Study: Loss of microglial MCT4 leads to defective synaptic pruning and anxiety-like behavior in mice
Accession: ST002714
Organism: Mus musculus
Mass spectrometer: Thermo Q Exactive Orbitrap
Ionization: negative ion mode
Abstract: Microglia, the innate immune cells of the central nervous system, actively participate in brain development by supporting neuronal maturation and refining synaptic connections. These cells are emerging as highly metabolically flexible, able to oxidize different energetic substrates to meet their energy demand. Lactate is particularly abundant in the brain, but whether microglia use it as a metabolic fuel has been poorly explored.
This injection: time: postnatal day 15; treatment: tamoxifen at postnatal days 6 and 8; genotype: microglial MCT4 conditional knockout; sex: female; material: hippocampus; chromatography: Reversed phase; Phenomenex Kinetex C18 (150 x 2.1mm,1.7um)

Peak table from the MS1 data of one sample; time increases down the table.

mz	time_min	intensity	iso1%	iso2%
146.054	2.19	1.2e4	-	-
161.009	2.19	1.1e4	-	-
237.089	2.19	1.1e4	-	-
190.036	2.19	1.1e4	-	-
104.011	2.19	9.8e3	-	-
158.071	2.19	9.4e3	-	-
126.029	2.19	9.3e3	-	-
176.057	2.19	9.1e3	-	-
239.105	2.19	8.8e3	-	-
201.089	2.19	8.8e3	-	-
216.088	2.19	8.5e3	-	-
85.003	2.19	8.4e3	-	-
202.036	2.19	7.7e3	-	-
140.009	2.19	7.3e3	-	-
100.014	2.19	7.1e3	-	-
167.020	2.19	6.9e3	-	-
123.006	2.19	6.5e3	-	-
160.070	2.19	6.3e3	-	-
197.082	2.19	6.0e3	-	-
240.100	2.19	5.9e3	-	-
164.082	2.19	5.8e3	-	-
228.088	2.19	5.7e3	-	-
191.093	2.19	5.3e3	-	-
214.109	2.19	5.3e3	-	-
251.105	2.19	5.2e3	-	-
92.032	2.19	5.1e3	-	-
200.020	2.19	4.8e3	-	-
112.014	2.19	4.5e3	-	-
134.035	2.20	8.8e4	-	-
159.030	2.20	6.7e4	8	-
118.003	2.20	6.7e4	-	-
145.014	2.20	6.1e4	-	-
132.019	2.20	5.4e4	-	-
143.035	2.20	5.0e4	-	-
170.046	2.20	4.2e4	9	-
144.019	2.20	3.9e4	-	-
119.024	2.20	3.8e4	-	-
123.030	2.20	3.8e4	-	-
156.030	2.20	3.7e4	-	-
158.046	2.20	3.4e4	-	-
142.015	2.20	3.4e4	-	-
174.041	2.20	3.2e4	-	-
130.027	2.20	2.8e4	-	-
142.040	2.20	2.7e4	-	-
168.030	2.20	2.6e4	-	-
158.035	2.20	2.6e4	-	-
128.011	2.20	2.6e4	-	-
136.014	2.20	2.5e4	-	-
171.030	2.20	2.5e4	-	-
186.041	2.20	2.5e4	-	-
198.041	2.20	2.1e4	-	-
172.025	2.20	1.9e4	-	-
144.043	2.20	1.8e4	-	-
157.014	2.20	1.8e4	-	-
132.030	2.20	1.8e4	-	-
121.027	2.20	1.8e4	-	-
144.030	2.20	1.7e4	-	-
158.010	2.20	1.6e4	-	-
183.030	2.20	1.5e4	-	-
200.057	2.20	1.5e4	-	-
133.039	2.20	1.5e4	-	-
140.024	2.20	1.5e4	-	-
160.025	2.20	1.4e4	-	-
167.035	2.20	1.4e4	-	-
121.003	2.20	1.4e4	-	-
132.038	2.20	1.4e4	-	-
160.014	2.20	1.2e4	-	-
169.014	2.20	1.2e4	-	-
212.057	2.20	1.2e4	-	-
148.025	2.20	1.1e4	-	-
209.057	2.20	1.1e4	-	-
195.042	2.20	1.1e4	-	-
177.041	2.20	1.1e4	-	-
132.006	2.20	1.1e4	-	-
185.057	2.20	1.1e4	-	-
154.027	2.20	1.0e4	-	-
155.022	2.20	9.7e3	-	-
174.030	2.20	9.1e3	-	-
145.027	2.20	8.7e3	-	-
146.022	2.20	8.6e3	-	-
180.032	2.20	8.2e3	-	-
169.038	2.20	8.0e3	-	-
225.052	2.20	7.7e3	-	-
139.025	2.20	7.5e3	-	-
156.019	2.20	7.5e3	-	-
187.025	2.20	7.5e3	-	-
221.057	2.20	7.3e3	-	-
210.041	2.20	7.3e3	-	-
170.010	2.20	7.3e3	-	-
160.038	2.20	7.1e3	-	-
158.022	2.20	7.0e3	-	-
216.052	2.20	5.9e3	-	-
226.084	2.20	5.5e3	-	-
203.057	2.20	5.0e3	-	-
172.038	2.20	4.6e3	-	-
139.050	2.20	4.6e3	-	-
133.014	2.21	5.0e4	-	-
155.035	2.21	4.2e4	-	-
182.046	2.21	2.8e4	-	-
123.019	2.21	2.5e4	-	-
138.030	2.21	2.4e4	-	-
133.998	2.21	2.2e4	-	-
169.051	2.21	2.1e4	-	-
184.025	2.21	1.7e4	-	-
135.019	2.21	1.6e4	-	-
175.025	2.21	1.5e4	-	-
131.011	2.21	1.5e4	-	-
129.032	2.21	1.4e4	-	-
160.050	2.21	1.3e4	-	-
166.015	2.21	1.2e4	-	-
786.507	2.21	1.1e4	-	-
213.052	2.21	1.1e4	-	-
197.046	2.21	8.9e3	-	-
194.046	2.21	8.6e3	-	-
171.041	2.21	8.3e3	-	-
227.068	2.21	7.6e3	-	-
224.057	2.21	5.3e3	-	-
116.024	2.22	8.9e4	-	-
117.019	2.22	7.9e4	-	-
104.024	2.22	6.5e4	-	-
94.003	2.22	4.6e4	-	-
102.008	2.22	4.0e4	-	-
68.013	2.22	3.9e4	-	-
80.000	2.22	3.8e4	-	-
107.011	2.22	3.5e4	-	-
103.016	2.22	3.3e4	-	-
98.023	2.22	2.3e4	-	-
213.089	2.22	2.1e4	-	-
106.003	2.22	2.0e4	-	-
177.077	2.22	1.6e4	-	-
148.014	2.22	1.5e4	-	-
94.039	2.22	1.4e4	-	-
106.036	2.22	1.4e4	-	-
67.029	2.22	1.4e4	-	-
162.030	2.22	1.2e4	-	-
183.041	2.22	9.9e3	-	-
109.998	2.22	9.5e3	-	-
214.073	2.22	9.4e3	-	-
179.056	2.22	7.5e3	-	-
211.037	2.22	6.9e3	-	-
204.052	2.22	6.6e3	-	-
215.068	2.22	6.2e3	-	-
124.998	2.22	6.1e3	-	-
192.077	2.22	5.8e3	-	-
266.116	2.22	5.2e3	-	-
264.100	2.22	5.0e3	-	-
187.081	2.22	4.3e3	-	-
235.073	2.22	4.0e3	-	-
185.154	2.23	2.2e4	-	-
306.200	2.24	3.0e4	-	-
297.243	2.24	2.3e4	-	-
149.009	2.24	1.3e4	-	-
134.058	2.24	7.1e3	-	-
165.040	2.24	8.7e4	-	-
366.221	2.24	6.3e4	-	-
341.174	2.24	5.9e4	-	-
343.170	2.24	2.1e4	-	-
114.008	2.25	9.0e3	-	-
142.023	2.25	8.0e3	-	-
129.019	2.25	7.1e3	-	-
145.998	2.25	6.0e3	-	-
119.007	2.25	5.8e3	-	-
173.057	2.25	5.6e3	-	-
187.098	2.25	4.3e3	-	-
172.050	2.26	6.4e3	-	-
149.993	2.26	4.4e3	-	-
279.233	2.26	3.5e3	-	-
119.047	2.27	8.7e3	-	-
199.037	2.27	8.3e3	-	-
207.042	2.27	7.5e3	-	-
147.019	2.27	6.2e3	-	-
135.038	2.27	6.1e3	-	-
176.045	2.27	5.4e3	-	-
226.073	2.27	5.2e3	-	-
215.104	2.27	4.9e3	-	-
161.082	2.28	2.2e4	-	-
134.071	2.28	1.8e4	-	-
134.054	2.28	7.7e3	-	-
858.521	2.29	2.1e4	22	-
404.291	2.29	9.4e3	-	-
295.228	2.29	7.8e3	-	-
154.040	2.29	7.1e3	-	-
219.088	2.29	5.5e3	-	-
176.093	2.29	5.1e3	-	-
170.035	2.29	5.0e3	-	-
157.086	2.29	4.8e3	-	-
249.186	2.30	4.4e4	-	-
129.044	2.30	6.9e3	-	-
224.093	2.30	5.7e3	-	-
148.070	2.30	4.4e3	-	-
425.185	2.31	4.6e4	-	-
857.518	2.31	4.0e4	-	-
403.288	2.31	3.4e4	-	-
367.214	2.31	2.1e4	-	-
342.176	2.31	1.1e4	-	-
439.183	2.31	6.7e3	-	-
509.261	2.31	5.8e3	-	-
513.237	2.31	4.9e3	-	-
791.561	2.31	4.2e3	-	-
125.023	2.31	3.8e3	-	-
